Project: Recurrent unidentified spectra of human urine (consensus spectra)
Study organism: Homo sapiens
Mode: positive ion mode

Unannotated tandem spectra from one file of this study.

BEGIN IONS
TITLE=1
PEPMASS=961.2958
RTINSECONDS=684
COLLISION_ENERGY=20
124.1121 3
168.1016 2
290.1389 100
291.1428 3
312.1214 6
469.0940 11
514.1511 3
END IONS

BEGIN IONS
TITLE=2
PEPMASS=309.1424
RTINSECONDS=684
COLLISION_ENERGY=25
84.0808 3
89.0599 4
114.0659 3
135.8977 3
138.0529 23
150.0915 4
178.2250 5
199.9011 3
212.0898 78
223.0169 3
223.9349 3
253.0391 12
258.3030 3
261.9338 3
267.0547 7
271.0497 7
279.0547 3
280.0883 3
281.7404 3
291.0480 2
309.1445 100
END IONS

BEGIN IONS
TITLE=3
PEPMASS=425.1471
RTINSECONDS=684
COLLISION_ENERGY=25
176.8436 1
205.0157 2
207.0989 1
245.8129 1
248.0350 1
249.0425 4
249.0741 3
249.1101 6
249.1237 1
249.1463 4
249.1603 1
264.0598 1
269.0646 1
275.0573 3
293.0661 3
319.0836 1
336.0873 1
337.0929 8
352.1143 1
381.1207 14
382.1245 3
425.1468 100
END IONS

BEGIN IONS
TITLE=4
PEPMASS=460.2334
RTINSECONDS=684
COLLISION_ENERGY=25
51.9611 3
64.0458 3
99.9915 3
170.0589 3
219.2529 3
284.2008 9
460.2334 100
END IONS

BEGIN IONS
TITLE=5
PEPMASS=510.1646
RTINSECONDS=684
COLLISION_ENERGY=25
213.0580 9
241.0714 2
317.0695 10
326.3009 2
334.0763 3
451.1279 100
458.9465 2
END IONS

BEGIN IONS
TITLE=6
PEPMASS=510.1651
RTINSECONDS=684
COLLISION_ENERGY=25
148.9166 3
187.8007 3
241.0717 3
313.9409 2
317.0695 10
347.0786 3
366.3038 3
390.1937 3
417.1179 3
441.1162 3
451.1275 100
461.7963 3
488.6515 3
END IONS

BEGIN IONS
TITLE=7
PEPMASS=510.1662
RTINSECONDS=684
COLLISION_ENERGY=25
92.9440 3
96.0285 3
163.7950 3
237.7290 3
241.0720 3
247.1218 3
317.0697 14
324.0777 3
451.1281 100
460.1895 3
END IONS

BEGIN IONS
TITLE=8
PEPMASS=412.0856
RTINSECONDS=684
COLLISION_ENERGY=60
69.0335 2
70.0651 3
85.0285 3
92.0495 3
114.0664 8
142.0460 2
170.0415 14
178.2246 5
190.0475 16
190.0865 4
208.0581 100
218.0811 3
236.0534 5
END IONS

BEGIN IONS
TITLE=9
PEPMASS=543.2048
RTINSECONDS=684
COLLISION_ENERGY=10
56.9514 2
61.9826 1
148.0603 11
168.1183 2
178.2289 8
216.9383 2
269.1441 2
298.2742 2
315.9153 2
361.0486 1
455.4019 2
469.6782 8
470.1793 4
533.6804 2
543.2047 100
END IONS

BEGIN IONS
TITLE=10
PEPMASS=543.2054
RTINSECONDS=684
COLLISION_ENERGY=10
70.9490 1
148.0606 12
190.9446 1
225.7897 1
235.1954 1
235.8280 1
261.0296 1
266.3229 1
327.3464 1
345.3915 1
357.4173 1
383.6517 1
420.2084 1
434.4660 1
461.2603 1
469.6805 8
470.1792 2
515.1904 1
520.7029 1
534.1987 4
541.0028 1
543.2053 100
END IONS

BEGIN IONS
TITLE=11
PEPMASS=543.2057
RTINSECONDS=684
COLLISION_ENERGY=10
148.0606 10
182.0316 1
183.0337 1
228.0953 1
260.1866 1
335.7344 1
349.0572 2
365.3499 1
373.1219 1
380.7407 1
434.2122 2
469.6788 7
470.1800 2
516.9716 1
534.2014 2
543.2054 100
END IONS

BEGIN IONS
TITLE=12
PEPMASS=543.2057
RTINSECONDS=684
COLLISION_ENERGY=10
54.9264 2
112.0075 1
117.0845 2
141.9874 1
148.0605 7
150.9093 1
152.1380 2
296.7916 2
331.3302 2
363.0947 2
372.0502 2
386.1667 2
469.6790 8
501.1393 2
511.3227 2
543.2048 100
END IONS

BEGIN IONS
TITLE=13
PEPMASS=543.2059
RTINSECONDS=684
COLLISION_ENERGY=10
68.0919 2
71.0985 2
84.9146 1
89.8725 2
148.0605 10
154.8264 2
213.7960 1
258.2216 2
306.2371 2
332.6598 1
407.8644 1
408.0666 1
427.8925 2
469.6786 7
470.1790 3
497.8964 1
514.6078 2
534.2027 2
543.2050 100
END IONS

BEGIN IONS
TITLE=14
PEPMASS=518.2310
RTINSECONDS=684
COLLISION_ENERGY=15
54.0769 4
58.9217 2
178.2292 5
189.1042 4
221.9167 2
276.1586 100
304.2719 3
354.0963 3
364.1750 20
411.0613 4
445.2017 66
445.7028 26
452.8463 4
497.2735 4
516.5070 3
518.2299 22
END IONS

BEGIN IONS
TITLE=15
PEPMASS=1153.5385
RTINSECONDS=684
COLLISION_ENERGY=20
172.8479 5
173.9731 5
178.2266 11
188.1032 8
216.0980 42
255.1091 9
273.1198 25
286.1764 30
290.1383 7
298.6763 5
312.1203 15
316.1617 7
324.3884 5
326.1465 8
344.1563 50
353.2193 10
381.2133 15
456.2453 100
457.2494 19
1072.4011 5
1073.3331 5
1147.9502 5
END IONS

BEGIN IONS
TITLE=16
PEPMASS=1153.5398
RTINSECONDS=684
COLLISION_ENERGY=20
127.0866 5
153.9781 5
188.1032 10
216.0984 39
255.1091 11
273.1198 39
286.0602 5
286.1762 24
321.8600 5
326.1462 7
344.1569 46
353.2168 6
381.2140 9
456.2457 100
457.2497 16
527.2786 6
608.9727 5
659.1376 5
684.3943 6
742.3442 5
767.8898 5
1029.2573 6
END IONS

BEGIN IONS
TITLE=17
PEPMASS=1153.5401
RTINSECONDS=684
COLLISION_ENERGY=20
112.9172 3
136.8771 3
188.1025 10
216.0981 37
253.1141 3
255.1085 6
268.1300 3
273.1196 34
286.1760 23
316.1615 6
326.1461 8
343.1980 5
344.1566 39
345.1592 7
353.2180 10
381.2130 12
456.2452 100
457.2479 19
458.2493 3
683.8979 3
689.5550 3
944.9284 3
END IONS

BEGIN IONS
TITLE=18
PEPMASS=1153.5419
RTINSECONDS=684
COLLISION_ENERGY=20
171.0765 5
178.2293 11
188.1033 8
216.0978 40
247.9377 4
255.1094 5
268.1281 5
273.1193 32
286.1763 27
316.1613 8
326.1459 7
327.1298 4
344.1568 35
345.1591 10
353.2188 9
381.2139 11
456.2456 100
457.2497 19
552.9016 4
579.4046 4
1053.5939 5
1070.5195 5
END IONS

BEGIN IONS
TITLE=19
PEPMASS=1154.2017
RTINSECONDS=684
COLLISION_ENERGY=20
70.0654 4
101.1104 4
171.0766 7
188.1032 8
211.1440 5
216.0983 33
255.1092 6
268.1307 5
273.1203 34
286.1766 27
287.1807 4
290.1393 7
312.1215 9
327.1303 7
344.1577 41
353.2194 11
381.2143 12
456.2463 100
457.2476 27
583.7133 5
1007.0216 5
1009.5393 4
END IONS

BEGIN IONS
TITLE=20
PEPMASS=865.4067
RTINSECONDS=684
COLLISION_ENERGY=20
70.0652 8
96.9838 6
178.2274 23
182.0665 6
188.1036 10
216.0984 35
273.1198 26
282.9890 6
286.1761 20
344.1569 50
345.1620 6
347.9959 6
353.2187 13
381.2135 8
416.3839 6
456.2451 100
457.2482 13
553.5507 6
695.9937 6
702.1382 7
780.0999 7
815.9966 6
END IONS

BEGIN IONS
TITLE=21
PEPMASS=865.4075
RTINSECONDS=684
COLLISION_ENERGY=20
70.0653 6
143.0814 5
171.0764 5
183.1494 5
188.1030 15
216.0980 44
255.1092 5
268.1297 7
270.8083 5
273.1193 34
274.1209 5
286.1760 22
287.1410 5
303.0280 5
326.1455 9
344.1565 47
345.1601 5
353.2182 16
381.2137 14
456.2455 100
457.2485 24
652.6544 5
END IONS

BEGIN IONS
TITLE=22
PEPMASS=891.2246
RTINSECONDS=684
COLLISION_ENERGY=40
116.9861 10
144.9811 24
152.9863 14
158.9968 35
162.9919 20
170.9969 20
177.0073 15
186.9919 100
189.0072 12
190.9868 16
205.0024 21
207.0334 11
214.9868 64
222.9917 23
225.0438 13
232.9975 98
237.0437 13
242.9814 21
251.0081 23
260.9924 14
275.0080 10
341.0550 14
END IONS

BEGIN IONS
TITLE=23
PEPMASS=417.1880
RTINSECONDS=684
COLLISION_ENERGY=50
85.0280 4
114.0658 100
115.0691 2
130.0496 2
130.0648 17
151.0751 2
157.0281 2
247.0162 4
273.0319 5
END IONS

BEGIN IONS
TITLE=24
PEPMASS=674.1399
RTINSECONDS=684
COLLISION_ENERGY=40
130.0653 6
158.9965 7
170.9964 8
186.9916 15
188.0386 6
206.0492 8
214.9868 7
228.0335 9
232.0287 18
232.9975 15
246.0444 27
250.0392 53
251.0075 6
256.0284 41
268.0497 15
274.0392 100
286.0386 6
292.0499 14
302.0344 10
330.0291 17
332.0441 12
344.0450 13
END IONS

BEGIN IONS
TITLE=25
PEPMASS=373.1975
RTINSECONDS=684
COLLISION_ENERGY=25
197.1651 100
373.1979 9
END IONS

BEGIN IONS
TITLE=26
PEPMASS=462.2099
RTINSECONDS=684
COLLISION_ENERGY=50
82.0651 4
84.0808 2
110.0712 3
168.1022 9
173.0785 100
181.1087 2
190.0836 5
241.0783 2
274.2128 2
284.2012 5
285.2041 5
286.2083 8
290.9904 2
292.7591 3
295.0716 3
321.3575 2
344.8667 3
379.3045 3
END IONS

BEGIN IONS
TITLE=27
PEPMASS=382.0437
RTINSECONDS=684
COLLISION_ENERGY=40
116.9721 9
125.9850 14
127.9642 9
130.9637 10
134.9587 9
144.9809 14
146.9587 16
148.9745 15
155.0005 27
157.9745 12
162.9540 9
162.9918 10
176.9695 32
182.9954 100
184.0030 14
186.0078 15
197.0110 18
204.9641 14
206.0112 10
206.0815 19
206.1176 10
207.0655 11
END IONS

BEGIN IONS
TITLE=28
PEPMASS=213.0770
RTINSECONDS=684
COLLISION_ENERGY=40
70.0653 7
72.9373 8
90.9479 13
113.9635 5
116.9631 36
132.9584 23
134.9741 74
142.9820 7
147.0379 16
150.9690 17
152.9847 6
157.9899 5
160.9899 6
167.1011 8
170.0797 11
172.0058 11
176.9846 26
179.0003 100
195.0961 10
202.0161 7
203.0003 7
205.0159 69
END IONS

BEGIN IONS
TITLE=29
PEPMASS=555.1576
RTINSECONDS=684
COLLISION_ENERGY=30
84.0385 4
119.0287 3
130.0650 4
148.1121 17
165.1381 6
192.1016 4
203.9048 4
209.1281 23
219.1010 8
285.1449 4
291.0524 3
291.1485 4
291.8539 3
299.7381 3
339.2655 3
354.1808 100
376.2759 4
392.0759 4
430.3214 3
493.4897 4
504.8448 3
520.2653 3
END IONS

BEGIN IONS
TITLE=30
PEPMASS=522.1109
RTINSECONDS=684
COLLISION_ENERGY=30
133.0651 4
161.0601 62
193.0322 9
193.0863 100
225.0583 8
255.0540 3
END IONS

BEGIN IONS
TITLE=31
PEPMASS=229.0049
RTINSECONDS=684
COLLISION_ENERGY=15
137.0597 2
140.9779 2
158.9881 20
168.9723 3
182.9990 6
183.1131 3
186.9830 13
201.0098 100
229.0054 9
END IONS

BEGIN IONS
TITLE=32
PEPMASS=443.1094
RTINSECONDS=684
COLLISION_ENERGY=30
98.9869 6
116.9978 10
135.0080 6
159.0077 13
177.0188 6
187.0029 97
190.9979 8
194.9249 5
195.0081 41
205.0135 65
205.9741 6
213.0186 22
214.9979 56
219.0299 5
233.0084 100
251.0190 7
256.1782 8
267.0902 6
267.1213 20
267.1580 19
275.0190 10
285.1014 11
END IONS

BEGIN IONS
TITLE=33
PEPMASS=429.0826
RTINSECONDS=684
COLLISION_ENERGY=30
84.9599 21
158.9964 21
170.9967 28
186.9918 43
187.0029 100
189.0072 22
195.0080 52
198.9917 21
205.0135 75
214.9864 27
214.9979 63
217.0024 17
232.9970 68
233.0087 100
235.0605 28
253.1419 54
260.9924 66
279.0030 26
327.1394 47
351.1566 18
359.0303 40
389.1774 18
END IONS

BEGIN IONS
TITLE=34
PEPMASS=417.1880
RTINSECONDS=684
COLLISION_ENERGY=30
114.0657 100
115.0690 3
130.0647 8
151.0750 3
207.0649 5
314.0587 7
END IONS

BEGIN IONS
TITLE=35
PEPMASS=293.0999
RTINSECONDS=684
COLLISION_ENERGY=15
149.0235 1
176.9807 1
204.9756 1
275.1277 1
293.0998 100
END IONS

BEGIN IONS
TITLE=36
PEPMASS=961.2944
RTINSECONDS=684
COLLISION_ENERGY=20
124.1121 3
290.1389 100
312.1208 3
469.0931 12
592.1988 3
END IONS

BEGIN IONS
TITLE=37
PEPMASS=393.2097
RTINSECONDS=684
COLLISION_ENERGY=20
393.2098 100
END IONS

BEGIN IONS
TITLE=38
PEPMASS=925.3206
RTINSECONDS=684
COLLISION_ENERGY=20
124.1123 27
168.1022 5
290.1389 5
302.0690 8
303.0674 11
347.0568 29
392.1147 11
468.0960 3
469.0937 100
470.1620 5
514.1516 7
592.1992 4
END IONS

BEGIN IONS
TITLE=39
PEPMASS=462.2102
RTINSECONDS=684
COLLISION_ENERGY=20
173.0787 100
312.1213 3
END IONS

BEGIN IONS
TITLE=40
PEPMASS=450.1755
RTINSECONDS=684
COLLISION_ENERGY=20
76.0758 2
199.0756 100
213.0912 6
274.1068 4
END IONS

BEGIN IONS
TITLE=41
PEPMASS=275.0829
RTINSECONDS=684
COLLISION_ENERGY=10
177.9671 1
187.0028 2
205.0133 1
205.9616 1
211.0845 8
214.9976 2
233.0084 3
251.9676 1
257.0817 1
273.0270 1
275.0827 100
END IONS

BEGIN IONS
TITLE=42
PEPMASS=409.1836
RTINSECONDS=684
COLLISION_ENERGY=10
409.1834 100
END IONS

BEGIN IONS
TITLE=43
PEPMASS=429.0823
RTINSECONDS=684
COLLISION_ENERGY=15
132.0114 4
187.0027 6
195.0078 11
213.0179 6
214.9978 9
233.0085 21
247.0239 6
253.1419 16
257.0083 5
260.9920 17
275.0190 59
279.0026 15
293.0296 11
341.0547 6
369.0497 100
383.0766 54
387.0604 14
388.0241 7
401.0873 5
411.1761 9
411.2231 13
412.2269 16
END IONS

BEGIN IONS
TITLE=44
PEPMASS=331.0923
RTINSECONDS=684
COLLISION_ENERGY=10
184.0038 1
202.0143 1
331.0923 100
END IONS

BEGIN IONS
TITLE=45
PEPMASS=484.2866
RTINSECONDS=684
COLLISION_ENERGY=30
114.0661 100
END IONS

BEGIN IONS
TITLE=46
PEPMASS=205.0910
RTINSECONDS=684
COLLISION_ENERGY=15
119.9731 2
137.9837 1
144.9924 3
149.0237 1
159.1171 1
161.0650 2
163.0029 3
163.0757 2
163.9630 2
181.9735 4
183.0781 9
205.0911 100
END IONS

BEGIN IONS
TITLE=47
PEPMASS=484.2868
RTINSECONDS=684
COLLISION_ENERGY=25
114.0662 100
END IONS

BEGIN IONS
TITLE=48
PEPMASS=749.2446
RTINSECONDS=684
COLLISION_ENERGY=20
124.1122 100
168.1019 6
290.1387 6
293.0208 6
294.0889 8
302.0685 5
303.0666 13
311.0311 10
312.0993 18
312.1204 5
338.0785 16
347.0562 23
392.1142 7
416.1253 82
460.1148 8
469.0932 61
470.1610 5
514.1514 8
END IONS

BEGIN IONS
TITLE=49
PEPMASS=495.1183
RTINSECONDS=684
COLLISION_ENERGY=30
185.0488 6
203.0592 3
211.0281 30
229.0387 100
247.0493 14
271.0491 7
299.0442 4
327.0393 6
END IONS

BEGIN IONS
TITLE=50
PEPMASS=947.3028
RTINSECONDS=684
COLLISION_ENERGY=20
190.0838 2
312.1210 3
368.0413 3
369.0393 14
413.1000 4
414.0969 100
446.0878 2
447.0865 10
490.0783 4
491.0768 16
535.1361 3
536.1344 33
END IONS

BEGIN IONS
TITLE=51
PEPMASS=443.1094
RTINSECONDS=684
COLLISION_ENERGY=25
130.0654 3
159.0078 6
187.0030 52
190.9978 6
195.0081 40
205.0136 28
213.0186 19
214.9979 54
219.0295 4
233.0085 100
247.0241 10
251.0190 6
257.0083 8
267.0659 3
267.0902 4
267.1214 16
267.1573 15
272.9360 5
275.0192 36
285.1017 8
292.9253 3
293.0298 5
END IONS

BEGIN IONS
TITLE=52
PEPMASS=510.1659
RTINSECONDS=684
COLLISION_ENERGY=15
451.1283 100
END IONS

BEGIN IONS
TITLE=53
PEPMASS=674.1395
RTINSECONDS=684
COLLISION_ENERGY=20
114.0661 3
274.0393 6
286.0394 7
288.0181 4
292.0500 4
302.0345 5
316.0485 4
328.0492 10
330.0289 100
332.0441 10
348.0391 14
352.0498 3
369.0487 2
372.0395 37
390.0501 62
397.0446 49
408.0604 22
415.0554 11
432.0605 23
498.1079 5
540.1190 7
END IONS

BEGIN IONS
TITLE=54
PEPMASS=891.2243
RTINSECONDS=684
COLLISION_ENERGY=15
275.0077 2
307.0792 8
330.9982 13
341.0547 6
349.0081 2
369.0494 2
373.0082 3
383.0655 21
391.0186 19
395.0651 8
397.0453 7
409.0454 18
411.0603 5
419.0657 14
427.0555 2
439.0554 69
457.0650 2
481.0661 41
499.0765 100
607.1342 60
END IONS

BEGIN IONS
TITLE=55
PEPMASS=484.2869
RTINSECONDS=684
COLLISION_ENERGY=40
114.0664 100
END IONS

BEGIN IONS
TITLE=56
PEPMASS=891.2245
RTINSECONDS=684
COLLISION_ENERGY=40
98.9755 11
126.9707 10
144.9810 26
152.9861 10
158.9967 32
162.9915 19
170.9968 21
177.0070 10
186.9916 100
190.9865 13
205.0023 31
214.9866 65
222.9917 21
225.0437 12
232.9973 82
237.0434 15
242.9816 21
251.0077 22
260.9920 14
275.0075 14
303.0022 13
341.0549 14
END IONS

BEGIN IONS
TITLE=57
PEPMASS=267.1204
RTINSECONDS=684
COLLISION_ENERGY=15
85.0284 1
165.0908 1
206.9767 1
225.1272 2
226.0189 3
231.1016 2
239.0500 7
240.0462 2
243.8899 1
244.8855 3
249.0693 1
249.1115 4
267.1208 100
END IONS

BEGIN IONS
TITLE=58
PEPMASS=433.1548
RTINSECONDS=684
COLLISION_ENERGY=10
345.1021 1
371.2279 4
372.2312 7
389.1288 2
415.1714 1
433.1552 100
END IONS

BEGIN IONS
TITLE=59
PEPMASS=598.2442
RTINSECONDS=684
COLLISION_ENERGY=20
124.1121 3
168.1020 13
290.1387 100
291.1421 10
309.1121 79
328.0860 6
346.0962 5
450.1228 13
451.1913 3
453.6780 46
454.1792 16
495.1804 13
END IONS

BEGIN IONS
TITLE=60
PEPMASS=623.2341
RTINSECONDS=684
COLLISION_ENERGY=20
167.0082 100
168.1021 3
190.0841 2
212.0661 14
334.1030 41
END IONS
